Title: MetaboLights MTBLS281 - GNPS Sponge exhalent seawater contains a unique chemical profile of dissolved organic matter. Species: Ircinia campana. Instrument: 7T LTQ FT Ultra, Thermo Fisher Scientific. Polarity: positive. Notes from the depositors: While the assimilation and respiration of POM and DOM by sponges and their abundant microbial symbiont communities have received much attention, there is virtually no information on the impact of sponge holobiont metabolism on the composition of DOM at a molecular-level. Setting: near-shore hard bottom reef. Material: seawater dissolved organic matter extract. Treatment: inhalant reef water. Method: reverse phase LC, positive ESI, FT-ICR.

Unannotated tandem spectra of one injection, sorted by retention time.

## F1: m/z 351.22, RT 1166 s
Big peaks, 30-100%: [333.096]
Mid-size peaks, 5-30%: [273.084, 277.070, 305.135, 306.225, 307.242, 315.150, 319.294, 323.075, 332.315, 334.025]
Small peaks, 0-5%: [219.007, 225.055, 235.129, 239.001, 251.287, 263.143, 265.177, 271.194, 275.165, 288.223, 292.084, 293.220, 297.178, 303.209, 310.150, 321.217, 324.254]

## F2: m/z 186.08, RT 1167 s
Big peaks, 30-100%: [168.024]
Mid-size peaks, 5-30%: [125.960, 126.950, 138.022, 144.009]
Small peaks, 0-5%: [60.015, 96.095, 97.952, 113.985, 124.112, 145.049, 149.973, 158.033, 165.072, 171.069, 173.967]

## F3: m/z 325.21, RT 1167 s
Big peaks, 30-100%: [269.216, 307.158]
Mid-size peaks, 5-30%: [265.211, 268.176, 279.120, 297.076]
Small peaks, 0-5%: [159.201, 207.176, 209.104, 212.067, 215.261, 225.036, 234.066, 240.892, 245.087, 251.163, 261.121, 263.054, 265.967, 267.181, 270.271, 281.090, 289.093, 293.290, 298.182]

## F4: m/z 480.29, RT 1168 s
Big peaks, 30-100%: [417.053, 437.257, 445.018, 461.209, 462.160, 463.190]
Mid-size peaks, 5-30%: [273.087, 337.141, 338.279, 347.163, 352.256, 377.326, 382.352, 391.319, 403.303, 415.224, 419.138, 420.228, 421.393, 425.398, 427.164, 433.283, 434.019, 435.108, 436.340, 443.690, 449.276, 451.015]

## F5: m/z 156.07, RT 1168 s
Big peaks, 30-100%: [113.902, 137.919]
Mid-size peaks, 5-30%: [72.939, 95.985, 110.032, 128.064]
Small peaks, 0-5%: [59.945, 69.886, 97.913, 99.945, 122.989, 124.099, 125.998, 139.110]

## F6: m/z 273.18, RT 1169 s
Big peaks, 30-100%: [255.031]
Mid-size peaks, 5-30%: [133.008, 167.142, 175.124, 209.169, 212.980, 219.143, 227.007, 229.166, 231.032, 237.211, 240.275, 245.019, 245.752, 256.250]
Small peaks, 0-5%: [120.127, 134.906, 155.119, 156.949, 171.124, 191.036, 201.174, 202.855, 215.038, 217.091, 228.088, 241.111, 246.294]

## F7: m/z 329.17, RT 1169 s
Big peaks, 30-100%: [216.991, 252.908, 283.150, 311.097]
Mid-size peaks, 5-30%: [133.086, 144.954, 173.028, 174.999, 189.000, 251.027, 269.084, 284.179, 293.190, 297.054, 312.162]
Small peaks, 0-5%: [157.070, 196.967, 200.977, 209.061, 214.961, 241.078, 245.107, 248.976, 265.009, 267.191, 271.111, 273.262, 301.203]

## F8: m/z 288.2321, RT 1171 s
Big peaks, 30-100%: [116.984, 130.905, 173.120, 270.116]
Mid-size peaks, 5-30%: [88.104, 228.108, 244.151, 246.159, 252.248, 271.051]
Small peaks, 0-5%: [114.892, 148.115, 175.192, 185.177, 200.057, 212.227, 229.880, 232.239, 242.028, 245.232, 258.124, 259.900, 261.120, 265.294]

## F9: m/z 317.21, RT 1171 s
Big peaks, 30-100%: [299.063]
Mid-size peaks, 5-30%: [243.212, 253.263, 271.017, 273.124, 281.312, 289.258]
Small peaks, 0-5%: [137.113, 150.931, 159.171, 189.152, 191.070, 209.203, 213.240, 215.174, 221.196, 233.249, 235.092, 239.158, 246.931, 257.162, 274.002, 275.120, 280.791, 284.769, 285.317, 287.180, 300.143]

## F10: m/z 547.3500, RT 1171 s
Big peaks, 30-100%: [487.239, 529.161]
Mid-size peaks, 5-30%: [249.175, 299.080, 337.205, 363.028, 402.215, 406.930, 419.276, 427.123, 429.321, 431.984, 448.015, 455.837, 459.059, 473.011, 483.350, 485.176, 488.176, 493.230, 496.734, 501.226, 502.195, 503.201, 511.302, 512.285, 519.380, 530.025]

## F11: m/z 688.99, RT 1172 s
Big peaks, 30-100%: [371.181, 383.049, 436.777, 447.288, 561.483, 625.284, 631.156, 643.419, 645.161, 649.172, 652.177, 656.073, 669.752, 670.614, 671.312]
Mid-size peaks, 5-30%: [309.053, 374.284, 401.241, 403.162, 417.237, 433.007, 498.308, 544.236, 565.415, 580.718, 581.283, 586.916, 655.270]

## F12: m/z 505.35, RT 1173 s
Big peaks, 30-100%: [469.197, 487.186]
Mid-size peaks, 5-30%: [337.168, 445.092, 459.106, 470.335, 488.001]
Small peaks, 0-5%: [309.139, 360.178, 369.239, 377.012, 378.151, 383.098, 384.171, 407.161, 415.161, 425.008, 431.060, 439.433, 442.171, 443.010, 459.876, 461.308, 473.256, 477.200, 488.550]
